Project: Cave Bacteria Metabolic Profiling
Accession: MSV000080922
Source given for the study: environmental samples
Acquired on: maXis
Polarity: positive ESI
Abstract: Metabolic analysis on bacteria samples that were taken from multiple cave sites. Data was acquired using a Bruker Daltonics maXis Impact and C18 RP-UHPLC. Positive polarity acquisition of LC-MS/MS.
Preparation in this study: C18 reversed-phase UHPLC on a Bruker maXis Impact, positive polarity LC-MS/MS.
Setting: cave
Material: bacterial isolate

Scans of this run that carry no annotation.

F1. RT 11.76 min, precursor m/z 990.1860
990.1822=1.00
157.1209=0.15
563.3612=0.14
679.4567=0.11
273.1861=0.10
117.0910=0.10
175.1355=0.10
255.1512=0.09
623.4214=0.09
564.3668=0.08
447.2849=0.08
795.5315=0.07
506.3345=0.07
157.0996=0.07

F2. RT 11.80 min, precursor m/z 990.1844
990.1822=1.00
215.1610=0.10
505.3349=0.10
175.1367=0.09
206.1465=0.08
795.5797=0.08
854.5750=0.08
273.1859=0.07
158.1116=0.07
447.2931=0.07
348.1879=0.07
186.1217=0.07
988.2236=0.07
855.5709=0.06

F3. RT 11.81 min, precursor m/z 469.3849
469.3839=1.00
467.5345=0.13
201.0242=0.12
166.1571=0.09
189.0065=0.09
304.1439=0.08
230.0453=0.08
287.1153=0.08
401.1409=0.08
372.1924=0.07
269.0958=0.07
159.0152=0.07
191.0001=0.07
192.1495=0.07

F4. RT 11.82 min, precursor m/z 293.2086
115.9637=1.00
117.9588=0.52
133.9742=0.36
211.9472=0.18
185.9620=0.17
229.9532=0.16
253.1534=0.16
116.9695=0.14
115.9046=0.10
128.9623=0.10
233.1216=0.10
114.8392=0.10
216.1931=0.10
222.1194=0.10

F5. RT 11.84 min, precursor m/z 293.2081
115.9649=1.00
117.9606=0.95
229.9581=0.37
118.9663=0.31
211.9462=0.24
133.9726=0.22
105.0743=0.17
97.9556=0.14
291.2712=0.13
119.9547=0.13
117.9939=0.11
197.0936=0.11
136.0734=0.11
83.9001=0.10

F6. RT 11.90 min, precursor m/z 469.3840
469.3843=1.00
185.0113=0.22
339.1752=0.12
184.8902=0.12
184.0155=0.12
237.1255=0.11
182.0685=0.11
160.9865=0.11
273.9819=0.11
213.0431=0.10
253.0700=0.10
203.0825=0.09
422.1853=0.09
195.0258=0.09

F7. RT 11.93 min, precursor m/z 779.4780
779.4769=1.00
195.0021=0.77
198.9753=0.59
589.5166=0.45
437.2863=0.29
496.8386=0.29
447.2959=0.26
117.0944=0.25
373.2294=0.23
409.7612=0.22
216.9837=0.20
327.2137=0.18
496.3029=0.18
157.1034=0.17

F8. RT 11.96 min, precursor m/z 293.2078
115.9636=1.00
117.9601=0.83
133.9743=0.19
211.9478=0.17
135.9679=0.16
229.9569=0.14
163.1194=0.11
196.0847=0.10
114.8945=0.10
116.9714=0.09
207.0474=0.09
229.1626=0.09
240.1417=0.09
241.1377=0.09

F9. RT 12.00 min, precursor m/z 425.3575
425.3578=1.00
170.9946=0.18
167.0338=0.16
185.0074=0.15
147.0133=0.15
158.9969=0.14
126.9665=0.12
195.0676=0.12
160.9913=0.12
140.9924=0.11
237.1153=0.11
184.9865=0.10
341.1899=0.10
170.0348=0.09

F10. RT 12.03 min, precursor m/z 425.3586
425.3597=1.00
157.0183=0.22
143.0043=0.15
341.1974=0.14
185.0116=0.14
167.0378=0.14
199.0005=0.14
189.0084=0.14
186.9842=0.12
173.0096=0.12
145.0285=0.11
199.0264=0.11
158.9984=0.10
181.0511=0.10

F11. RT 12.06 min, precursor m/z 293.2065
115.9640=1.00
117.9595=0.67
133.9750=0.26
119.9526=0.16
211.9429=0.14
116.9741=0.13
109.1016=0.10
115.9929=0.10
151.1123=0.09
229.9563=0.09
123.0541=0.09
85.0309=0.09
119.9756=0.09
134.9349=0.09

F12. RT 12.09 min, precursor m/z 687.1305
687.1293=1.00
685.4327=0.46
496.3235=0.21
331.2104=0.20
389.2388=0.16
438.7753=0.15
621.4128=0.15
679.4628=0.12
619.4097=0.12
505.3242=0.12
554.8712=0.12
351.2269=0.12
157.1247=0.11
380.7432=0.11

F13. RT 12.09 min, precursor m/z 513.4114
513.4103=1.00
343.2159=0.20
256.2647=0.18
283.2591=0.17
126.0913=0.12
469.3694=0.11
166.9804=0.09
256.3174=0.08
301.1110=0.08
267.1677=0.08
279.1681=0.08
187.0667=0.08
218.1144=0.08
249.0164=0.08

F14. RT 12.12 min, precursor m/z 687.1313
687.1318=1.00
685.4329=0.50
389.2507=0.27
679.4606=0.21
505.3277=0.14
554.3723=0.14
438.2882=0.13
525.3481=0.13
468.3064=0.12
108.0887=0.12
496.3199=0.11
351.2542=0.11
87.0480=0.10
371.2339=0.10

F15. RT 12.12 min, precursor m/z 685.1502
447.2888=1.00
505.3342=0.70
621.4222=0.68
409.2645=0.66
273.1827=0.57
186.1234=0.51
496.8294=0.50
497.3307=0.50
525.3560=0.47
679.4546=0.46
117.0901=0.44
342.7198=0.43
371.2421=0.43
496.3307=0.41

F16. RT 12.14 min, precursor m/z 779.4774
779.4759=1.00
198.9738=0.98
195.0018=0.40
589.5247=0.29
497.2229=0.28
777.5679=0.20
216.9869=0.17
475.2413=0.17
612.4297=0.16
108.0846=0.14
318.9130=0.14
83.0846=0.14
321.2601=0.14
467.2989=0.14

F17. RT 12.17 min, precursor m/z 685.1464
389.2472=1.00
467.8099=0.78
496.3328=0.73
409.7641=0.72
380.7404=0.59
313.1980=0.58
505.3358=0.53
621.4186=0.50
117.0923=0.50
438.2793=0.47
380.2417=0.46
175.1286=0.43
233.1790=0.38
409.2621=0.38

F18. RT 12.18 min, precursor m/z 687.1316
687.1313=1.00
685.4290=0.23
409.2678=0.14
389.2463=0.13
467.3032=0.13
438.7920=0.11
117.0901=0.11
447.2943=0.10
622.4136=0.10
438.2834=0.10
604.4033=0.08
525.3478=0.08
497.3294=0.07
583.8823=0.07

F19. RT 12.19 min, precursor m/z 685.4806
389.2499=1.00
380.2418=0.85
438.2860=0.83
496.3244=0.83
679.4626=0.81
467.3075=0.76
505.3375=0.70
621.4163=0.65
563.3718=0.61
409.7668=0.58
99.0795=0.55
409.2686=0.55
683.3784=0.54
215.1406=0.48

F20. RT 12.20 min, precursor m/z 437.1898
437.1912=1.00
435.2350=0.11
267.1092=0.10
303.2463=0.10
188.0248=0.09
378.2215=0.08
174.9866=0.08
336.0991=0.08
242.2872=0.08
395.1769=0.08
363.1401=0.08
236.0470=0.08
167.0010=0.08
307.1773=0.08

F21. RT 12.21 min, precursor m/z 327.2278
327.2273=1.00
233.8988=0.21
192.8725=0.16
115.9664=0.16
238.8764=0.15
325.2135=0.14
215.8876=0.14
230.8644=0.13
210.8832=0.12
228.8934=0.11
220.8699=0.11
243.8858=0.11
235.8938=0.10
253.1581=0.08

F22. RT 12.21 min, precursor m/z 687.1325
687.1325=1.00
685.4312=0.21
496.8276=0.16
621.4150=0.15
447.2908=0.13
554.3628=0.12
438.2896=0.10
467.3101=0.10
679.4586=0.09
380.2454=0.08
525.3535=0.08
563.3813=0.08
438.7903=0.08
313.1969=0.08

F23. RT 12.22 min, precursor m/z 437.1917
437.1909=1.00
313.1683=0.29
203.1416=0.15
175.0326=0.12
135.1173=0.11
174.9993=0.11
303.8073=0.11
369.1230=0.11
371.1779=0.11
269.2249=0.11
394.0080=0.11
185.0045=0.11
170.9308=0.11
169.0467=0.10

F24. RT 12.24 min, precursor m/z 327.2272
327.2279=1.00
233.9014=0.25
116.9733=0.17
325.2111=0.17
115.9645=0.13
217.8823=0.13
215.8895=0.12
220.8647=0.11
210.8849=0.10
119.9603=0.10
235.8955=0.09
202.8686=0.09
117.9571=0.09
230.8638=0.08

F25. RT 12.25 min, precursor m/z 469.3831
469.3824=1.00
170.9958=0.13
205.0101=0.09
466.5305=0.09
155.0174=0.08
340.1767=0.07
181.0865=0.07
88.0746=0.07
156.9762=0.07
301.1729=0.07
253.0727=0.07
155.0347=0.06
270.0932=0.06
110.1067=0.06

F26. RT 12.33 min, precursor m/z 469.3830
469.3847=1.00
187.0014=0.13
189.0073=0.11
301.2128=0.11
172.9910=0.11
116.9833=0.10
199.0292=0.09
166.0928=0.09
467.3576=0.08
181.0477=0.07
466.5326=0.07
155.9791=0.07
439.1834=0.07
142.1189=0.06

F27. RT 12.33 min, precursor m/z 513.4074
513.4080=1.00
283.2619=0.23
256.2672=0.11
327.0897=0.08
193.1203=0.08
327.2291=0.08
211.1344=0.07
102.1245=0.07
284.2886=0.07
121.0667=0.06
311.1686=0.06
101.0666=0.06
189.1658=0.06
238.0025=0.06

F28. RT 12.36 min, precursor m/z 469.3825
469.3828=1.00
341.1774=0.11
466.5348=0.08
201.0210=0.08
199.0012=0.08
299.0793=0.06
184.0476=0.05
197.0674=0.05
339.1558=0.05
339.2437=0.05
275.9988=0.05
327.3019=0.05
151.0170=0.05
423.1721=0.05

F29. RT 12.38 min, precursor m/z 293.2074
115.9628=1.00
117.9584=0.66
133.9734=0.26
119.9613=0.23
135.9707=0.17
98.9651=0.16
229.9574=0.14
279.1016=0.12
116.9695=0.11
162.1408=0.11
291.1878=0.11
247.9665=0.10
123.0783=0.10
236.1384=0.10

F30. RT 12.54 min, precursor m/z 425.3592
425.3570=1.00
174.9887=0.29
167.0352=0.20
185.0044=0.16
187.0022=0.14
117.9570=0.14
199.0107=0.14
181.0496=0.13
119.9580=0.13
116.9797=0.13
384.3029=0.12
107.9687=0.12
166.0210=0.11
170.9918=0.11

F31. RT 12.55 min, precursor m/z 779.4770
779.4736=1.00
195.0010=0.83
198.9732=0.52
589.5136=0.30
590.5173=0.23
216.9800=0.19
327.2182=0.17
564.4998=0.15
95.0829=0.13
266.2520=0.12
766.5124=0.11
463.2223=0.11
139.1135=0.11
206.8812=0.10

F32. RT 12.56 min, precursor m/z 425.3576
425.3578=1.00
170.9963=0.23
201.0181=0.20
185.0096=0.20
174.9897=0.16
183.0448=0.16
158.9774=0.14
187.0251=0.14
142.9975=0.14
176.9828=0.13
173.0099=0.13
213.0387=0.12
116.9703=0.12
169.0164=0.11

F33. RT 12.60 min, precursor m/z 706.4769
706.4789=1.00
505.3316=0.26
563.4930=0.22
467.3001=0.17
447.2894=0.15
438.7875=0.14
351.2259=0.13
663.4644=0.13
409.2574=0.12
322.2010=0.10
331.2111=0.10
496.3175=0.10
603.3896=0.10
101.0966=0.09

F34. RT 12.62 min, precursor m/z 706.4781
706.4783=1.00
563.4985=0.31
505.3260=0.22
117.0908=0.19
175.1298=0.18
409.2573=0.17
563.3679=0.15
331.2190=0.14
677.1874=0.12
176.1361=0.12
248.1574=0.11
371.2376=0.11
621.4227=0.11
447.2829=0.11

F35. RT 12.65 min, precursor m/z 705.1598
563.4991=1.00
117.0916=0.70
467.8099=0.61
564.5095=0.59
409.2556=0.48
505.3301=0.47
622.4191=0.42
467.3089=0.41
554.8608=0.41
438.2910=0.40
273.1873=0.39
621.4078=0.38
447.2868=0.37
381.7550=0.35

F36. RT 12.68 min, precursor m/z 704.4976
563.5015=1.00
496.3243=0.94
467.3101=0.91
389.2443=0.79
447.2909=0.78
331.2068=0.65
429.7821=0.61
117.0922=0.59
679.4640=0.58
233.1773=0.57
564.5036=0.57
380.2460=0.56
661.4523=0.54
467.7964=0.51

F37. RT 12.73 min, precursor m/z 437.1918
437.1917=1.00
303.1184=0.25
435.3234=0.13
187.0257=0.12
347.2159=0.10
204.1087=0.10
381.2617=0.10
327.2217=0.10
107.0742=0.10
207.0156=0.10
235.1681=0.10
370.1695=0.10
124.9842=0.10
167.0368=0.10

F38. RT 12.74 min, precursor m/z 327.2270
327.2271=1.00
243.8804=0.14
215.8882=0.14
233.9015=0.13
117.9585=0.12
228.8904=0.10
192.8715=0.10
194.8684=0.10
230.8723=0.09
212.8766=0.08
217.8832=0.08
325.2130=0.08
240.8708=0.08
115.9633=0.08

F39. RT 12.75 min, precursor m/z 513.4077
513.4114=1.00
343.2130=0.17
256.2636=0.12
511.4404=0.11
283.2581=0.09
344.2220=0.09
345.1224=0.09
328.2226=0.09
163.0556=0.09
491.0417=0.09
120.0973=0.08
469.3986=0.08
256.0566=0.08
401.1891=0.08

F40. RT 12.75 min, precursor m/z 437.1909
437.1905=1.00
185.0112=0.19
114.0924=0.17
325.2060=0.14
102.9576=0.14
140.0770=0.14
187.0445=0.14
213.0272=0.14
169.0335=0.14
170.9877=0.13
268.1070=0.13
214.2561=0.13
204.8900=0.13
138.1258=0.12

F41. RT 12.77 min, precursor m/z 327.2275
327.2265=1.00
233.9048=0.21
325.2101=0.21
243.8817=0.19
222.8638=0.15
220.8616=0.14
115.9613=0.13
221.8702=0.12
238.8796=0.11
210.8860=0.10
215.8875=0.09
217.8850=0.09
116.9716=0.09
211.1117=0.09

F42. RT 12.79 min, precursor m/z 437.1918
437.1911=1.00
170.9936=0.15
435.3295=0.15
105.0679=0.13
313.1627=0.13
85.0765=0.11
318.2557=0.11
320.1664=0.10
301.1689=0.10
333.1727=0.10
161.1322=0.10
408.2309=0.10
159.0748=0.09
191.0111=0.09

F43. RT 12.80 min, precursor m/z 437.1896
437.1934=1.00
332.1800=0.12
119.0882=0.12
285.2113=0.11
313.1662=0.11
235.1649=0.10
153.0215=0.10
156.0211=0.10
175.9909=0.10
255.0538=0.10
435.3101=0.10
235.0887=0.10
116.9762=0.10
366.2673=0.10

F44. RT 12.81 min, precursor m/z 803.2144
803.2132=1.00
198.9738=0.79
554.3661=0.43
496.3227=0.39
438.7912=0.31
799.4636=0.29
699.9800=0.28
273.1821=0.27
783.0938=0.27
583.3955=0.27
800.4857=0.24
447.2928=0.24
90.9783=0.24
525.8409=0.22

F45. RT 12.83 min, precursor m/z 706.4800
706.4791=1.00
380.2434=0.10
117.0921=0.10
389.2482=0.09
563.5009=0.08
621.4072=0.07
467.8044=0.07
409.7579=0.07
679.4608=0.06
438.2802=0.06
505.3261=0.06
496.3473=0.06
351.2224=0.06
496.3216=0.05

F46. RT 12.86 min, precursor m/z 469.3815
469.3830=1.00
402.1324=0.18
339.1828=0.14
466.5298=0.14
185.0097=0.14
467.5298=0.13
204.0376=0.13
184.9842=0.11
140.0693=0.10
209.1315=0.10
193.1560=0.09
283.0837=0.09
301.1656=0.09
431.1551=0.09

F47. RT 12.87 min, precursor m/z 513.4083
513.4099=1.00
283.2584=0.25
229.1549=0.18
351.2522=0.18
343.2256=0.15
112.0759=0.15
511.3746=0.14
345.2148=0.14
188.9169=0.13
469.3858=0.12
256.2602=0.12
244.7435=0.12
228.2378=0.11
304.2540=0.11

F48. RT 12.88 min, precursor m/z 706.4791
706.4789=1.00
447.2956=0.18
380.2443=0.15
438.7881=0.12
409.2620=0.11
467.8035=0.10
438.2920=0.10
467.3066=0.10
389.2515=0.09
99.0786=0.08
583.3945=0.08
680.4695=0.08
563.4983=0.08
380.7343=0.08

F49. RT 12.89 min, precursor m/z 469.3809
469.3825=1.00
466.5261=0.13
339.1764=0.13
421.2589=0.09
140.0709=0.07
273.1788=0.07
162.0520=0.07
189.0043=0.07
293.0321=0.07
302.2221=0.07
340.2006=0.07
227.0606=0.07
219.1191=0.07
172.9897=0.06

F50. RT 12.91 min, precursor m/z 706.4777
706.4789=1.00
563.4994=0.17
409.2661=0.13
438.2866=0.13
505.3307=0.10
525.3438=0.08
621.4224=0.07
564.3807=0.07
551.3311=0.07
496.3219=0.06
466.8013=0.06
679.4547=0.06
351.2229=0.06
447.2936=0.06

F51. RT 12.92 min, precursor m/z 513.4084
513.4092=1.00
256.2632=0.14
329.2354=0.14
343.2176=0.13
233.1332=0.09
326.1051=0.09
486.2832=0.08
345.1983=0.08
238.0237=0.08
317.2213=0.08
190.9056=0.07
145.0603=0.07
240.1721=0.07
334.8932=0.07

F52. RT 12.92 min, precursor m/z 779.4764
779.4741=1.00
198.9722=0.69
195.0018=0.39
589.5142=0.36
611.4976=0.13
437.1883=0.13
217.9878=0.12
359.1355=0.10
590.5260=0.10
81.0712=0.10
563.5016=0.10
151.1479=0.09
261.7530=0.09
537.3201=0.09

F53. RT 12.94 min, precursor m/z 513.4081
513.4128=1.00
283.2614=0.36
256.2605=0.15
132.9861=0.13
216.9443=0.12
165.9006=0.11
284.2732=0.11
438.6956=0.11
140.0646=0.10
331.2294=0.10
181.0984=0.10
317.0515=0.10
83.0827=0.10
135.1010=0.09

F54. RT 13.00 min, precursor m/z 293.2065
115.9629=1.00
117.9597=0.79
118.9607=0.22
217.8849=0.16
195.9700=0.13
94.9414=0.13
97.0662=0.13
126.9704=0.13
133.9758=0.12
119.9563=0.12
229.9551=0.12
276.1369=0.12
278.1436=0.12
211.9376=0.12

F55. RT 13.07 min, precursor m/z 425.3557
425.3571=1.00
184.9793=0.27
213.0408=0.24
359.2028=0.21
158.9934=0.21
189.0020=0.19
341.1836=0.16
143.0019=0.15
164.9876=0.14
379.1603=0.13
183.0695=0.12
120.9636=0.12
179.0000=0.12
129.0544=0.12

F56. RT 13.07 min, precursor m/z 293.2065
115.9635=1.00
117.9578=0.67
291.2651=0.12
158.9654=0.11
117.9762=0.11
211.9435=0.11
135.0800=0.10
229.9541=0.10
192.1432=0.09
116.9673=0.08
228.1790=0.08
149.1027=0.08
155.0789=0.08
133.9702=0.08

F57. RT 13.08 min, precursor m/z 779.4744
195.0015=1.00
779.4761=0.83
198.9734=0.82
589.5146=0.35
176.9899=0.34
590.5207=0.33
327.2228=0.18
90.9792=0.15
96.0466=0.15
330.2528=0.14
371.2481=0.13
142.9539=0.12
439.2238=0.12
370.1574=0.11

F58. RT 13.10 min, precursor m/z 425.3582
425.3561=1.00
187.0043=0.23
201.0187=0.13
215.0074=0.12
101.0704=0.11
255.0885=0.11
225.0357=0.10
185.0078=0.10
172.9884=0.10
170.9960=0.10
143.0419=0.09
149.0227=0.09
140.9925=0.09
162.0949=0.08

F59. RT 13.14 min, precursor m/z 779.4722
779.4696=1.00
198.9735=0.82
195.0013=0.79
589.5162=0.26
216.9811=0.17
90.9764=0.16
476.2447=0.16
437.1909=0.15
611.4990=0.15
501.2581=0.14
153.1271=0.13
373.2397=0.13
590.5837=0.13
725.1396=0.13

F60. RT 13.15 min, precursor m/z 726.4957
685.4298=1.00
726.4871=0.91
164.0037=0.51
563.4887=0.47
687.4451=0.42
612.8954=0.41
120.9639=0.36
686.4384=0.33
409.2588=0.31
351.2235=0.28
346.0830=0.26
90.9764=0.26
379.2263=0.26
96.1187=0.25

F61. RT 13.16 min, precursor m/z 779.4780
198.9747=1.00
779.4687=0.86
195.0018=0.62
589.5186=0.40
725.8207=0.23
374.2314=0.20
590.5286=0.18
327.2240=0.17
563.4917=0.16
81.0675=0.13
373.2349=0.13
361.3082=0.12
694.1753=0.12
160.0415=0.11

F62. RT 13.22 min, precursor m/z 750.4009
709.3757=1.00
710.3786=0.62
711.3722=0.54
712.3832=0.22
327.2177=0.07
373.2319=0.06
713.3817=0.05
146.0000=0.04
563.4993=0.04
251.2318=0.04

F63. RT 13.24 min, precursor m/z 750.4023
709.3738=1.00
711.3748=0.54
710.3776=0.52
712.3768=0.13
748.4707=0.09
343.2222=0.08
611.5214=0.05
563.4976=0.05
199.9776=0.05
175.0873=0.05
605.0955=0.05
709.5408=0.04
164.0086=0.04
354.2022=0.04

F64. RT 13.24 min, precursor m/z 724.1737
685.4297=1.00
563.3708=0.79
380.7488=0.70
554.3668=0.58
525.3425=0.57
680.4662=0.54
380.2438=0.52
468.3028=0.52
447.2882=0.52
371.2384=0.50
409.7664=0.48
524.8369=0.48
583.4072=0.48
117.0927=0.44

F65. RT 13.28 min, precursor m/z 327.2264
327.2254=1.00
243.8863=0.21
210.8840=0.20
192.8710=0.20
325.2125=0.17
234.8945=0.17
220.8684=0.15
215.8855=0.15
100.9564=0.13
235.8990=0.12
245.8826=0.12
233.8989=0.12
116.9709=0.11
217.8827=0.10

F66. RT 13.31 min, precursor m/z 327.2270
327.2266=1.00
325.2123=0.11
261.8927=0.10
215.8895=0.10
233.8996=0.09
252.9138=0.09
115.9642=0.09
228.8898=0.08
238.8766=0.08
245.8841=0.07
243.8821=0.07
217.8806=0.07
235.8921=0.06
202.8652=0.06

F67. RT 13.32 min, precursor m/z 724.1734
467.3025=1.00
447.2886=0.96
685.4216=0.89
679.4489=0.87
342.2130=0.84
409.2599=0.80
389.2487=0.72
206.1410=0.67
554.3625=0.67
186.1230=0.63
302.1992=0.61
525.8542=0.59
373.2331=0.53
466.3003=0.51

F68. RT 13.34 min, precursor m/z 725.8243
725.8250=1.00
686.4213=0.16
409.2647=0.13
380.2454=0.12
685.4280=0.11
164.0050=0.11
438.2803=0.10
447.2869=0.10
117.0900=0.10
679.4606=0.09
273.1819=0.08
371.2337=0.08
583.3905=0.08
525.3458=0.08

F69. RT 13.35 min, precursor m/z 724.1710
175.1292=1.00
685.4288=0.87
389.2518=0.77
467.2978=0.76
233.1755=0.65
621.4109=0.61
438.2857=0.56
409.2646=0.52
117.0885=0.50
496.8298=0.50
679.4553=0.49
683.4517=0.49
343.2185=0.48
583.3947=0.46

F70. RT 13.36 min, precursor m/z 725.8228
725.8238=1.00
685.4198=0.10
467.7998=0.09
164.0082=0.06
467.3080=0.06
351.2202=0.06
438.2874=0.06
686.4410=0.06
409.2635=0.06
175.1279=0.05
331.2083=0.05
516.8386=0.05
496.8243=0.05
496.3211=0.05

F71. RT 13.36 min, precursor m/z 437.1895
437.1899=1.00
304.1237=0.16
225.0488=0.14
89.9855=0.12
175.9131=0.11
186.1318=0.11
336.1556=0.11
155.0341=0.10
242.8744=0.10
132.0978=0.10
301.1476=0.10
373.2307=0.10
429.2451=0.10
377.2038=0.10

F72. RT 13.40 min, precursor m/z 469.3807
469.3809=1.00
171.0316=0.10
199.0273=0.09
185.0072=0.08
181.0979=0.07
255.0489=0.07
170.9952=0.07
184.8865=0.07
187.0126=0.06
380.1360=0.06
132.0111=0.06
295.0971=0.06
335.2453=0.06
189.0312=0.06

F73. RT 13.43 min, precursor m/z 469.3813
469.3804=1.00
466.5224=0.19
467.5566=0.10
258.1374=0.10
182.9914=0.09
269.0838=0.08
283.7892=0.08
174.0394=0.08
174.0079=0.07
245.1879=0.07
177.1078=0.07
181.9496=0.07
306.9603=0.07
337.1677=0.07

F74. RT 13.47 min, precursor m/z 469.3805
469.3815=1.00
345.1956=0.09
247.0620=0.07
194.0766=0.07
311.1255=0.06
301.2113=0.06
467.1825=0.06
467.5333=0.06
116.1053=0.06
152.9941=0.06
213.0377=0.06
301.1340=0.05
357.2762=0.05
311.1500=0.05

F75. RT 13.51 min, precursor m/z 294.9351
115.9624=1.00
117.9584=0.25
133.9715=0.22
229.9555=0.15
116.9657=0.14
80.0593=0.14
145.0647=0.11
211.9408=0.11
119.9555=0.11
231.9413=0.11
172.0364=0.10
128.0648=0.09
266.1215=0.09
211.9865=0.09

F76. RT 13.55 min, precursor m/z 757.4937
195.0011=1.00
757.4955=0.14
755.4512=0.11
564.4993=0.10
197.0043=0.07
563.5013=0.06
225.2150=0.05
196.0067=0.05
95.0865=0.05
586.4857=0.04
431.1540=0.04

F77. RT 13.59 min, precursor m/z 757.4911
195.0011=1.00
563.4955=0.23
757.4880=0.22
755.4514=0.19
585.4789=0.14
176.9929=0.10
564.5021=0.07
95.0845=0.07
196.0039=0.07
565.5186=0.06
139.9372=0.05
120.9699=0.04
306.1456=0.04
587.3167=0.04

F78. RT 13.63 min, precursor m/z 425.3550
425.3572=1.00
184.9838=0.19
176.9818=0.17
147.0078=0.17
199.0002=0.15
141.0255=0.14
289.1311=0.14
153.0185=0.14
185.0130=0.12
189.0084=0.12
174.9975=0.11
288.1552=0.11
138.9794=0.11
243.0910=0.11

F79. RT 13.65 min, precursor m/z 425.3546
425.3581=1.00
203.0253=0.20
157.0203=0.17
243.1531=0.12
125.9858=0.12
117.0710=0.12
202.0289=0.11
291.1797=0.11
315.1914=0.10
375.0256=0.10
110.0728=0.10
357.1894=0.10
338.1775=0.10
162.9891=0.10

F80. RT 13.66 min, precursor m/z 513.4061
513.4075=1.00
256.2624=0.13
484.1448=0.12
257.2628=0.09
431.2528=0.09
375.3221=0.09
329.9127=0.08
511.4074=0.08
323.1315=0.08
510.2484=0.08
239.1189=0.08
344.2210=0.08
329.1946=0.08
399.1203=0.08

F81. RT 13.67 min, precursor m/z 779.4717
779.4736=1.00
195.0007=0.53
198.9712=0.50
589.5110=0.29
327.2260=0.19
725.8090=0.18
564.5020=0.17
611.5066=0.15
725.4858=0.14
725.8461=0.13
590.5044=0.11
142.9441=0.11
158.9616=0.11
501.2990=0.10

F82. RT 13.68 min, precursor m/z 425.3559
425.3560=1.00
397.2440=0.18
170.9928=0.14
255.0548=0.14
102.0737=0.13
126.9671=0.12
172.9813=0.12
396.1356=0.12
131.0011=0.11
133.0658=0.11
160.9828=0.10
208.0427=0.10
180.0239=0.10
189.0255=0.10

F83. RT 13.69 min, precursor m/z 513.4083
513.4082=1.00
256.2619=0.18
444.1324=0.16
327.2214=0.11
283.2543=0.11
231.2453=0.10
246.0628=0.09
369.1972=0.08
413.8065=0.08
257.2659=0.08
188.8670=0.08
423.2082=0.08
333.2062=0.08
293.1229=0.08

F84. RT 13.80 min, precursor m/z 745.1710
745.1711=1.00
194.9999=0.54
409.2610=0.21
551.5125=0.20
583.3832=0.19
215.1426=0.18
641.4415=0.17
101.0728=0.17
602.4661=0.16
307.1198=0.13
117.0902=0.13
415.1339=0.12
496.8292=0.12
467.3197=0.11

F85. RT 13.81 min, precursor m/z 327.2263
327.2258=1.00
210.8830=0.24
115.9627=0.13
222.8591=0.13
233.8987=0.12
126.9679=0.11
325.2106=0.10
245.8799=0.09
192.8724=0.09
155.0017=0.09
244.8778=0.09
220.8640=0.08
228.8918=0.08
243.8774=0.08

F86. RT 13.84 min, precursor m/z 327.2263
327.2253=1.00
325.2116=0.21
238.8740=0.19
243.8817=0.13
220.8689=0.10
210.8793=0.10
222.8692=0.08
192.8694=0.08
239.1373=0.08
230.8672=0.08
158.9649=0.08
240.8721=0.07
215.8859=0.07
217.8946=0.07

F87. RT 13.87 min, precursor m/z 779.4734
198.9721=1.00
779.4739=0.98
194.9997=0.74
589.5085=0.36
373.2251=0.25
184.9809=0.19
278.0387=0.18
690.9093=0.18
325.2668=0.17
726.1498=0.16
695.0326=0.15
295.9271=0.15
313.1655=0.15
324.8094=0.15

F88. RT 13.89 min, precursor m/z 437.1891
437.1893=1.00
435.3256=0.20
327.2228=0.17
169.0588=0.16
108.0406=0.16
355.1599=0.14
373.2224=0.14
389.2935=0.13
197.0897=0.13
303.1198=0.13
286.9452=0.12
328.7475=0.12
435.2942=0.12
227.0629=0.12

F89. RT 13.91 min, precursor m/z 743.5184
194.9995=1.00
409.2621=0.70
563.3719=0.64
186.1181=0.58
525.3387=0.53
380.7380=0.50
496.8377=0.50
380.2371=0.46
438.2863=0.42
417.2158=0.41
87.0457=0.41
496.3290=0.39
506.3239=0.39
554.3635=0.38

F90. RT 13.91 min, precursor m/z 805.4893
805.4872=1.00
198.9711=0.44
802.8723=0.15
409.2786=0.14
442.3239=0.14
318.9928=0.13
177.1604=0.12
501.2588=0.12
803.2102=0.12
802.0445=0.11
493.2008=0.11
344.2099=0.11
113.1027=0.10
253.0368=0.10

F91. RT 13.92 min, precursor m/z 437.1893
437.1891=1.00
86.0970=0.13
177.0046=0.13
132.0988=0.11
146.9791=0.10
185.8960=0.10
364.2379=0.10
214.9895=0.10
232.0564=0.10
349.1585=0.10
132.0065=0.09
167.1159=0.09
251.1088=0.09
198.9752=0.09

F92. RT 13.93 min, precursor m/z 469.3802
469.3831=1.00
466.5319=0.12
140.0666=0.11
128.9820=0.09
300.1207=0.09
137.0577=0.08
221.0620=0.08
199.0285=0.08
167.0106=0.08
168.0423=0.08
355.2502=0.08
305.9406=0.07
321.2479=0.07
185.0121=0.07
